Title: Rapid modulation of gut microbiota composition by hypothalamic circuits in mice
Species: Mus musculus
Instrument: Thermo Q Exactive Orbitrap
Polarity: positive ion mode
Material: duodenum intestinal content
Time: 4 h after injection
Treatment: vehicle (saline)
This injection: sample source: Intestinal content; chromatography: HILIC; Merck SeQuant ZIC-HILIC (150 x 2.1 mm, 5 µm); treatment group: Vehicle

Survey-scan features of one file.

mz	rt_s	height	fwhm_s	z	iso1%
247.165	434	4.5e5	10	-	-
288.191	434	3.6e5	13	-	-
372.310	434	3.6e5	13	-	-
355.284	434	2.8e5	23	-	-
195.123	434	2.5e5	62	-	-
113.034	434	1.9e5	36	-	-
194.092	434	1.8e5	16	-	-
62.037	434	1.7e5	26	-	-
263.237	434	1.3e5	10	-	-
182.154	434	1.3e5	20	-	-
191.082	434	1.3e5	10	-	-
142.086	434	1.2e5	33	-	-
170.117	434	1.1e5	59	-	-
295.226	434	8.5e4	20	-	-
261.159	434	8.0e4	20	-	-
124.087	434	7.7e4	52	-	-
240.123	434	6.2e4	20	-	-
171.113	434	5.1e4	29	-	-
202.090	434	4.5e4	26	-	-
184.133	434	3.6e4	23	-	-
514.160	438	8.6e5	13	1	23
264.126	438	6.3e5	13	-	-
350.101	438	6.1e5	13	-	-
104.107	438	5.4e5	30	-	-
130.050	438	3.8e5	102	-	-
255.065	438	3.7e5	13	-	-
138.091	438	3.3e5	20	-	-
129.102	438	3.0e5	16	-	-
447.263	438	3.0e5	13	-	-
212.092	438	2.1e5	10	-	-
174.112	438	1.7e5	23	-	-
369.351	438	1.3e5	42	-	-
140.070	438	1.0e5	26	-	-
195.113	438	7.9e4	69	-	-
179.064	438	7.8e4	62	-	-
97.076	438	6.8e4	46	-	-
198.076	438	5.2e4	20	-	-
211.108	438	3.6e4	23	-	-
118.123	441	1.6e6	13	1	5
378.238	441	9.6e5	10	-	-
138.043	441	8.7e5	10	-	-
174.149	441	5.2e5	17	-	-
104.071	441	5.0e5	402	-	-
76.076	441	3.2e5	17	-	-
194.117	441	2.6e5	26	-	-
129.066	441	2.2e5	132	-	-
135.092	441	2.0e5	17	-	-
131.090	441	1.6e5	62	-	-
306.279	441	1.5e5	69	-	-
225.098	441	1.5e5	85	-	-
170.092	441	1.4e5	17	-	-
81.047	441	1.4e5	46	-	-
84.044	441	1.3e5	65	-	-
106.052	441	9.7e4	65	-	-
120.102	441	7.0e4	46	-	-
195.088	441	6.9e4	52	-	-
134.081	441	6.7e4	43	-	-
265.154	444	1.7e6	10	-	-
112.051	444	9.3e5	13	-	-
99.092	444	8.6e5	13	-	-
788.543	444	5.4e5	17	1	50
210.112	444	5.2e5	17	-	-
187.108	444	5.1e5	17	-	-
235.111	444	4.1e5	20	-	-
96.081	444	3.5e5	10	-	-
270.133	444	2.0e5	49	-	-
517.330	444	1.8e5	26	-	-
572.345	444	1.6e5	20	-	-
410.209	444	1.2e5	23	-	-
212.149	444	8.7e4	59	-	-
82.053	444	8.7e4	95	-	-
111.020	444	7.4e4	69	-	-
314.207	444	4.6e4	20	-	-
152.071	448	1.2e6	17	-	-
218.148	448	2.4e5	20	-	-
61.029	448	1.8e5	56	-	-
169.133	448	1.4e5	20	-	-
81.043	448	1.1e5	26	-	-
151.087	448	8.4e4	26	-	-
155.081	448	6.5e4	52	-	-
114.055	448	6.0e4	56	-	-
316.284	451	1.2e6	17	-	-
222.097	451	1.0e6	13	-	-
142.026	451	5.5e5	16	-	-
204.087	451	5.3e5	13	-	-
387.260	451	5.2e5	13	-	-
572.143	451	4.2e5	13	-	-
215.139	451	3.2e5	17	-	-
126.055	451	3.0e5	26	-	-
159.065	451	2.6e5	13	-	-
219.136	451	2.5e5	20	-	-
83.041	451	2.4e5	16	-	-
158.154	451	1.9e5	17	-	-
144.066	451	1.8e5	52	-	-
136.076	451	1.7e5	20	-	-
85.028	451	1.6e5	20	-	-
148.097	451	1.3e5	43	-	-
81.042	451	1.2e5	52	-	-
121.065	451	9.6e4	13	-	-
181.097	451	9.4e4	23	-	-
143.118	451	8.4e4	20	-	-
494.360	454	1.0e6	10	-	-
514.302	454	9.4e5	13	-	-
60.045	454	9.2e5	23	-	-
416.300	454	6.6e5	10	-	-
73.076	454	4.9e5	16	-	-
152.107	454	4.9e5	13	-	-
475.291	454	3.9e5	13	-	-
532.293	454	3.2e5	13	-	-
447.261	454	3.1e5	29	-	-
380.218	454	2.9e5	20	-	-
540.376	454	2.4e5	20	-	-
385.281	454	2.3e5	17	-	-
124.076	454	1.7e5	23	-	-
145.133	454	1.7e5	62	-	-
279.079	454	1.5e5	13	-	-
180.102	454	1.4e5	36	-	-
190.144	454	1.2e5	10	-	-
113.071	454	1.1e5	66	-	-
131.533	454	1.0e5	46	-	-
151.096	454	1.0e5	59	-	-
218.153	454	1.0e5	13	-	-
169.097	454	9.8e4	69	-	-
108.057	454	9.6e4	72	-	-
344.227	454	9.3e4	66	-	-
111.092	454	5.5e4	52	-	-
464.313	457	1.3e6	10	-	-
374.253	457	1.0e6	16	-	-
221.095	457	9.9e5	16	-	-
362.209	457	8.1e5	20	1	24
586.359	457	6.2e5	20	1	30
304.169	457	4.4e5	10	-	-
372.238	457	2.0e5	20	-	-
186.124	457	1.6e5	16	-	-
342.191	457	1.6e5	23	-	-
80.050	457	1.4e5	72	-	-
330.191	457	1.3e5	20	-	-
68.050	457	4.5e4	30	-	-
304.211	461	1.7e6	13	-	-
146.980	461	1.5e6	62	1	5
118.086	461	1.5e6	36	1	8
390.202	461	1.3e6	13	-	-
415.291	461	9.9e5	23	-	-
439.290	461	6.4e5	23	1	31
79.029	461	5.5e5	95	-	-
70.065	461	5.3e5	23	-	-
304.102	461	3.2e5	13	-	-
110.060	461	2.7e5	20	-	-
232.167	461	2.2e5	16	-	-
293.149	461	2.0e5	20	-	-
421.244	461	1.9e5	26	-	-
614.330	461	1.7e5	16	-	-
514.359	461	1.6e5	20	-	-
127.087	461	1.5e5	72	-	-
62.060	461	1.2e5	56	-	-
128.071	461	1.1e5	65	-	-
213.123	461	9.7e4	20	-	-
127.050	461	6.3e4	108	-	-
508.340	464	1.3e6	13	-	-
72.081	464	8.3e5	16	-	-
604.316	464	5.2e5	20	1	34
679.383	464	3.8e5	10	-	-
348.195	464	3.7e5	29	-	-
445.247	464	3.7e5	13	-	-
402.285	464	2.7e5	13	-	-
141.102	464	2.4e5	29	-	-
359.228	464	2.3e5	10	-	-
459.318	464	2.1e5	10	-	-
115.087	464	1.6e5	69	-	-
288.180	464	1.4e5	26	-	-
194.048	464	1.4e5	16	-	-
103.955	464	1.1e5	62	-	-
266.138	464	9.0e4	56	-	-
228.196	464	7.1e4	29	-	-
388.232	464	7.1e4	26	-	-
123.100	464	6.8e4	43	-	-
71.049	464	6.4e4	49	-	-
92.037	464	5.8e4	52	-	-
130.061	464	5.7e4	52	-	-
413.275	467	1.3e6	13	1	24
83.058	467	1.1e6	16	-	-
188.128	467	6.3e5	13	-	-
500.344	467	4.1e5	10	-	-
168.077	467	3.1e5	402	-	-
171.149	467	2.7e5	62	-	-
199.144	467	2.1e5	26	-	-
125.071	467	2.0e5	26	-	-
506.324	467	1.9e5	20	-	-
173.092	467	1.1e5	65	-	-
226.118	467	9.8e4	88	-	-
145.108	467	9.3e4	23	-	-
160.187	471	1.3e6	13	-	-
84.057	471	1.3e6	33	1	6
160.122	471	1.1e6	13	-	-
204.123	471	6.4e5	16	-	-
476.277	471	5.9e5	10	-	-
373.244	471	5.3e5	20	-	-
360.195	471	5.1e5	13	-	-
83.081	471	5.0e5	29	-	-
274.176	471	5.0e5	16	-	-
